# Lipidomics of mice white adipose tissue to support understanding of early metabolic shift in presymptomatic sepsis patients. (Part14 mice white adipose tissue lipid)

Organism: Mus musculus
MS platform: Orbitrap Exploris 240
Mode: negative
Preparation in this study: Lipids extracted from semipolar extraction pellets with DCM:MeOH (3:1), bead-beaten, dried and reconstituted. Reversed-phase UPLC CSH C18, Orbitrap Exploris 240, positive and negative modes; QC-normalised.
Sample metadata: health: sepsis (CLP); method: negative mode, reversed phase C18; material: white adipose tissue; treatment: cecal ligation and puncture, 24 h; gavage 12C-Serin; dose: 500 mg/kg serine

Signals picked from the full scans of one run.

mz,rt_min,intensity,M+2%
1147.093,13.16,3.1e5,-
492.109,13.16,2.7e5,-
1145.090,13.16,2.4e5,-
1121.206,13.16,2.2e5,-
775.346,13.16,1.6e5,-
1098.204,13.16,1.5e5,-
951.233,13.16,1.5e5,-
953.233,13.16,1.2e5,-
1178.187,13.17,1.0e6,-
1236.146,13.17,6.4e5,-
1086.218,13.17,4.0e5,-
339.199,13.17,3.8e5,-
1085.219,13.17,3.6e5,-
680.516,13.17,3.6e5,-
491.359,13.17,3.1e5,-
683.171,13.17,2.7e5,-
421.226,13.17,2.5e5,-
248.960,13.17,2.2e5,-
743.139,13.17,1.3e5,-
352.853,13.17,1.3e5,-
310.931,13.18,2.7e5,-
1194.156,13.19,8.5e5,-
1238.142,13.20,9.4e5,60
1248.169,13.20,3.6e5,-
1196.154,13.20,2.8e5,-
203.074,13.21,9.3e5,-
1100.429,13.21,8.9e5,-
227.493,13.21,5.3e5,-
803.195,13.21,4.7e5,-
878.212,13.21,4.5e5,-
1215.105,13.21,4.1e5,-
1216.104,13.22,9.6e5,83
953.123,13.22,7.0e5,103
201.071,13.22,6.3e5,-
877.207,13.22,4.8e5,-
1249.170,13.22,4.7e5,-
935.111,13.23,6.4e5,-
981.117,13.23,6.3e5,96
1268.175,13.23,6.1e5,-
1205.135,13.23,2.9e5,-
936.113,13.24,7.1e5,59
949.701,13.24,6.4e5,-
378.918,13.24,4.5e5,-
1195.153,13.24,3.8e5,-
1227.152,13.24,3.0e5,-
812.542,13.25,9.2e5,-
636.557,13.25,6.8e5,-
242.943,13.27,6.9e5,-
653.491,13.27,5.2e5,-
798.414,13.27,4.0e5,-
706.530,13.27,3.5e5,-
440.889,13.27,3.1e5,-
297.153,13.27,2.8e5,-
372.901,13.27,2.6e5,-
1221.185,13.28,7.2e5,100
949.163,13.28,4.8e5,75
996.078,13.28,4.1e5,-
310.931,13.28,3.8e5,-
248.960,13.28,3.5e5,-
779.488,13.28,3.4e5,-
778.356,13.29,8.5e5,74
788.384,13.29,5.4e5,71
491.359,13.29,3.7e5,-
1040.212,13.29,2.0e5,88
1159.166,13.29,2.0e5,-
1039.210,13.29,1.8e5,-
1132.135,13.29,1.5e5,-
594.123,13.29,1.5e5,-
231.932,13.29,1.5e5,-
1201.126,13.30,3.9e5,-
1211.157,13.30,2.8e5,-
1203.128,13.30,2.5e5,-
1292.169,13.31,5.7e5,55
1289.171,13.31,4.5e5,-
215.869,13.31,2.7e5,-
1214.156,13.31,2.5e5,-
1368.188,13.31,1.8e5,-
217.866,13.31,1.7e5,-
321.904,13.31,1.2e5,-
493.242,13.32,2.7e5,-
1058.226,13.32,1.7e5,-
778.575,13.32,1.5e5,-
1083.186,13.33,7.1e5,-
1031.189,13.33,6.6e5,31
817.644,13.33,4.4e5,-
1103.087,13.33,3.2e5,-
952.159,13.33,2.0e5,-
1101.093,13.34,3.9e5,-
512.166,13.34,1.4e5,-
1213.155,13.35,4.1e5,-
219.846,13.35,3.1e5,-
221.842,13.35,2.9e5,-
297.869,13.35,1.2e5,-
502.138,13.36,2.3e5,-
261.892,13.36,2.3e5,-
504.135,13.36,1.5e5,-
229.921,13.36,1.5e5,-
221.889,13.36,1.4e5,-
263.889,13.36,1.4e5,-
1097.210,13.36,1.3e5,-
207.837,13.37,2.6e5,-
616.224,13.37,2.0e5,-
1290.172,13.38,6.1e5,-
1238.165,13.38,3.0e5,87
221.025,13.38,2.9e5,-
1212.157,13.40,3.0e5,-
989.728,13.40,2.3e5,-
256.955,13.40,2.2e5,-
377.273,13.40,1.8e5,-
343.994,13.40,1.4e5,-
576.863,13.40,1.4e5,-
257.819,13.40,1.3e5,-
609.558,13.41,4.4e5,-
371.901,13.41,2.0e5,-
1303.042,13.41,1.8e5,-
1183.203,13.41,1.4e5,-
219.892,13.41,1.3e5,-
626.548,13.41,1.2e5,-
1179.192,13.42,8.7e5,-
1240.076,13.42,2.9e5,-
1097.161,13.42,2.8e5,65
1158.176,13.42,2.2e5,-
1117.057,13.42,2.1e5,-
1310.072,13.42,2.0e5,-
1217.129,13.42,1.6e5,-
935.111,13.43,8.2e5,-
1170.084,13.43,6.8e5,93
1150.026,13.43,5.7e5,-
1252.104,13.43,4.9e5,61
1242.076,13.43,3.9e5,-
1250.106,13.43,3.7e5,-
1244.074,13.43,3.5e5,-
955.122,13.43,2.4e5,-
1260.136,13.43,1.8e5,-
1116.060,13.43,1.7e5,-
227.492,13.43,1.5e5,-
1018.197,13.43,1.5e5,-
1152.022,13.44,8.3e5,76
936.112,13.44,8.0e5,58
1233.199,13.44,5.6e5,-
778.575,13.44,4.9e5,-
1215.146,13.44,3.2e5,-
953.123,13.44,2.6e5,-
1186.135,13.44,2.1e5,-
368.889,13.44,1.4e5,-
231.918,13.44,1.3e5,-
843.659,13.45,6.7e5,-
1022.220,13.45,3.1e5,-
1078.098,13.45,2.5e5,-
802.575,13.45,1.9e5,-
1020.222,13.46,6.3e5,-
1019.222,13.46,4.8e5,-
956.232,13.46,3.9e5,-
941.204,13.46,1.5e5,-
995.260,13.47,7.7e5,75
744.139,13.47,1.8e5,-
1064.248,13.47,1.6e5,-
341.049,13.48,2.0e5,-
817.159,13.48,1.6e5,-
205.840,13.49,2.7e5,-
372.901,13.49,1.7e5,-
692.339,13.50,3.7e5,-
1182.202,13.50,2.8e5,-
1125.173,13.50,2.2e5,-
1122.208,13.50,2.0e5,-
227.495,13.50,1.6e5,-
1153.187,13.52,1.1e6,55
1151.189,13.52,9.1e5,-
1120.209,13.52,8.2e5,-
1206.097,13.52,7.2e5,60
1214.130,13.52,5.7e5,-
1216.126,13.52,5.6e5,47
1204.097,13.52,5.6e5,-
1024.178,13.52,5.4e5,-
972.189,13.52,5.4e5,-
1056.092,13.52,3.7e5,-
1126.175,13.52,3.0e5,-
1099.097,13.52,2.5e5,-
1059.089,13.52,2.4e5,-
1115.059,13.52,2.1e5,-
1124.169,13.52,1.6e5,-
1186.178,13.52,1.6e5,-
1037.197,13.53,5.8e5,100
1114.127,13.53,4.8e5,67
1055.092,13.53,3.2e5,-
1243.075,13.53,2.9e5,-
1101.174,13.53,2.9e5,49
807.102,13.53,2.5e5,-
1146.101,13.53,1.4e5,-
1304.042,13.53,1.3e5,-
1012.139,13.53,1.3e5,-
1314.069,13.54,1.8e5,-
702.544,13.54,1.7e5,-
1302.043,13.54,1.6e5,-
1266.230,13.55,2.5e5,80
1040.122,13.56,1.2e6,-
593.122,13.56,1.0e6,37
1030.093,13.56,8.6e5,-
819.174,13.56,4.1e5,-
1051.152,13.56,3.5e5,-
1050.152,13.56,3.2e5,-
746.137,13.56,2.9e5,-
964.210,13.56,2.8e5,-
514.893,13.56,1.3e5,-
833.188,13.57,4.8e5,54
1279.100,13.57,2.9e5,-
316.948,13.57,2.4e5,-
226.966,13.57,1.7e5,-
205.989,13.57,1.5e5,-
1381.218,13.57,1.5e5,-
1128.174,13.58,1.2e6,-
1109.119,13.58,9.6e5,-
1113.113,13.58,9.2e5,-
1108.116,13.58,7.4e5,-
420.841,13.58,1.6e5,-
1138.204,13.59,5.5e5,-
1140.205,13.59,3.3e5,-
1127.177,13.59,2.1e5,-
782.631,13.60,2.1e5,-
1267.169,13.61,9.8e5,-
1071.168,13.61,5.4e5,98
1221.182,13.61,3.9e5,-
1315.157,13.61,3.0e5,-
203.074,13.62,7.8e5,-
201.071,13.62,6.0e5,-
936.112,13.62,3.4e5,-
778.575,13.64,6.3e5,-
879.214,13.64,5.5e5,-
1223.183,13.64,4.8e5,-
227.493,13.64,3.9e5,-
1102.184,13.64,3.7e5,-
1055.620,13.64,2.9e5,-
1323.189,13.64,2.7e5,-
874.662,13.65,3.6e5,-
1090.126,13.65,3.5e5,-
1314.156,13.65,3.0e5,-
593.122,13.66,8.8e5,-
993.649,13.66,6.5e5,-
1289.175,13.66,4.6e5,-
935.112,13.66,4.3e5,-
848.649,13.66,3.9e5,-
1325.191,13.66,3.8e5,104
847.645,13.66,3.8e5,-
909.226,13.66,3.4e5,-
961.617,13.66,3.1e5,-
1011.131,13.66,3.0e5,-
899.646,13.67,1.1e6,-
1099.196,13.67,9.9e5,53
1098.201,13.67,7.4e5,-
941.204,13.67,5.6e5,-
861.182,13.67,5.2e5,-
862.184,13.67,4.7e5,-
863.182,13.67,4.3e5,-
595.121,13.67,3.6e5,-
944.204,13.67,3.3e5,-
1074.167,13.67,2.8e5,-
567.088,13.67,1.9e5,-
1151.188,13.68,8.3e5,-
1097.201,13.68,6.6e5,-
967.634,13.68,4.2e5,-
889.197,13.68,2.7e5,-
1215.137,13.68,2.6e5,-
902.610,13.68,2.1e5,-
859.205,13.68,1.6e5,-
1155.186,13.69,5.0e5,-
1182.200,13.69,2.1e5,-
1012.129,13.69,1.4e5,-
372.901,13.69,1.3e5,-
1159.238,13.70,1.2e6,-
657.512,13.70,3.8e5,-
1227.225,13.70,3.8e5,-
1214.153,13.70,2.0e5,-
729.473,13.70,2.0e5,-
343.994,13.70,1.6e5,-
728.340,13.71,3.6e5,-
738.370,13.71,3.6e5,69
730.338,13.71,2.7e5,48
493.242,13.71,1.9e5,-
1260.138,13.71,1.5e5,-
860.638,13.71,1.3e5,-
1211.153,13.71,1.2e5,-
1277.099,13.72,8.6e5,-
870.667,13.72,2.8e5,-
1371.150,13.72,1.8e5,-
299.002,13.72,1.5e5,-
861.640,13.72,1.4e5,-
205.988,13.72,1.4e5,-
616.224,13.72,1.3e5,-
754.576,13.73,1.4e5,-
912.639,13.73,1.3e5,-
683.528,13.74,7.2e5,-
844.651,13.74,5.4e5,-
764.385,13.74,3.4e5,64
755.489,13.74,1.9e5,-
682.531,13.74,1.6e5,-
751.515,13.74,1.4e5,-
256.955,13.74,1.4e5,-
1224.184,13.74,1.4e5,-
754.356,13.75,4.5e5,104
1009.130,13.75,2.7e5,-
1370.152,13.75,2.5e5,-
1205.061,13.75,2.5e5,-
297.153,13.75,1.9e5,-
1103.184,13.75,1.8e5,-
758.352,13.75,1.8e5,-
231.917,13.75,1.5e5,-
294.953,13.75,1.3e5,-
492.361,13.75,1.2e5,-
1251.070,13.75,1.2e5,-
1076.117,13.77,5.0e5,51
1084.148,13.77,4.1e5,-
1207.059,13.77,3.8e5,-
1074.114,13.77,3.1e5,-
1065.221,13.77,2.7e5,87
210.950,13.77,1.9e5,-
1295.108,13.77,1.8e5,-
1066.088,13.77,1.3e5,-
1427.118,13.78,2.1e5,-
1085.220,13.78,1.9e5,92
362.940,13.78,1.6e5,-
576.863,13.78,1.3e5,-
1040.123,13.79,3.0e5,94
522.083,13.79,2.8e5,-
1190.224,13.79,2.1e5,-
964.211,13.79,1.9e5,-
1147.095,13.80,6.8e5,31
1030.157,13.80,6.5e5,-
1145.095,13.80,5.9e5,-
521.083,13.80,4.5e5,-
861.184,13.80,4.4e5,54
1071.166,13.80,3.6e5,-
1050.151,13.80,3.6e5,90
977.231,13.80,3.5e5,61
1429.116,13.80,3.2e5,62
715.572,13.80,3.0e5,-
225.897,13.80,2.4e5,-
661.109,13.80,2.1e5,36
1074.170,13.80,1.5e5,-
1337.066,13.80,1.4e5,-
1268.142,13.80,1.3e5,-
1027.246,13.80,1.2e5,-
1055.046,13.80,1.2e5,-
780.372,13.81,7.7e5,89
709.543,13.81,6.9e5,-
790.401,13.81,6.9e5,54
877.123,13.81,3.8e5,65
781.505,13.81,3.8e5,-
1193.096,13.81,3.6e5,39
1191.098,13.81,2.6e5,-
1056.046,13.81,1.6e5,-
439.888,13.81,1.5e5,-
1329.198,13.81,1.5e5,-
800.429,13.81,1.5e5,-
421.226,13.81,1.3e5,-
950.164,13.82,9.2e5,51
949.163,13.82,9.0e5,-
1040.215,13.82,6.7e5,59
1265.142,13.82,5.1e5,-
1263.139,13.82,4.1e5,-
221.025,13.82,2.9e5,-
1323.105,13.82,2.0e5,-
1203.282,13.82,1.9e5,95
502.137,13.82,1.5e5,-
1039.214,13.83,6.2e5,-
1324.106,13.83,3.0e5,67
1077.188,13.83,1.9e5,-
371.901,13.83,1.9e5,-
1075.187,13.83,1.5e5,-
1079.187,13.83,1.4e5,-
746.570,13.83,1.3e5,-
207.837,13.84,2.8e5,-
205.840,13.84,2.8e5,-
215.868,13.84,2.5e5,-
239.949,13.84,2.5e5,-
221.842,13.84,2.3e5,-
229.921,13.84,1.9e5,-
1174.109,13.84,1.7e5,81
217.866,13.84,1.7e5,-
1381.219,13.84,1.6e5,-
420.841,13.84,1.5e5,-
352.853,13.84,1.4e5,-
221.889,13.84,1.3e5,-
1184.130,13.84,1.3e5,-
772.586,13.84,1.2e5,-
1102.257,13.85,3.7e5,69
655.563,13.85,1.7e5,-
628.545,13.85,1.7e5,-
1058.244,13.86,1.1e6,-
877.144,13.86,1.0e6,-
1092.222,13.86,9.7e5,-
1091.222,13.86,8.3e5,-
1390.003,13.86,7.1e5,76
1095.219,13.86,6.0e5,-
638.573,13.86,5.0e5,-
1388.006,13.86,4.1e5,-
1156.163,13.86,4.0e5,-
461.116,13.86,3.4e5,-
1398.033,13.86,2.8e5,-
1144.133,13.86,2.7e5,-
854.672,13.86,2.4e5,-
